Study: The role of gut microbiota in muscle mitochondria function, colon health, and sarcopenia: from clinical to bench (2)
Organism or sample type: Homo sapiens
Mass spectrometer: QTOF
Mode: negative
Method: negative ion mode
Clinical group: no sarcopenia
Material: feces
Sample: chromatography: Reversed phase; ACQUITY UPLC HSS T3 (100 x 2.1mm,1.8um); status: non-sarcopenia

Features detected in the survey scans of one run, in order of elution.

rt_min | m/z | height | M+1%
6.12 | 981.015 | 2.9e2 | -
6.12 | 409.222 | 6.1e2 | -
6.12 | 369.227 | 4.2e2 | -
6.12 | 540.274 | 3.6e2 | -
6.12 | 527.320 | 3.3e2 | -
6.12 | 194.956 | 3.0e2 | -
6.13 | 220.845 | 2.7e2 | -
6.14 | 493.280 | 1.3e3 | -
6.14 | 556.274 | 8.6e2 | 34
6.14 | 393.227 | 4.4e2 | -
6.15 | 449.134 | 5.9e2 | -
6.15 | 198.907 | 4.1e2 | -
6.16 | 185.118 | 1.7e3 | -
6.16 | 423.273 | 5.9e2 | -
6.16 | 110.984 | 3.9e2 | -
6.16 | 363.941 | 3.7e2 | -
6.16 | 397.220 | 3.1e2 | -
6.16 | 456.267 | 2.5e2 | -
6.17 | 353.195 | 5.1e2 | -
6.17 | 405.263 | 7.0e2 | -
6.17 | 441.245 | 3.7e2 | -
6.17 | 245.895 | 3.5e2 | -
6.17 | 501.317 | 2.8e2 | -
6.17 | 211.134 | 2.5e2 | -
6.18 | 319.165 | 3.6e2 | -
6.19 | 221.119 | 6.5e2 | -
6.19 | 223.840 | 4.8e2 | -
6.19 | 443.210 | 3.1e2 | -
6.19 | 203.832 | 3.1e2 | -
6.19 | 222.830 | 3.1e2 | -
6.19 | 469.280 | 2.9e2 | -
6.20 | 439.269 | 1.0e3 | -
6.21 | 311.186 | 4.6e2 | -
6.21 | 216.881 | 3.5e2 | -
6.21 | 401.200 | 3.3e2 | -
6.21 | 155.865 | 3.1e2 | -
6.21 | 407.209 | 2.7e2 | -
6.22 | 331.248 | 1.3e3 | 24
6.22 | 652.227 | 5.1e2 | -
6.22 | 394.242 | 4.0e2 | -
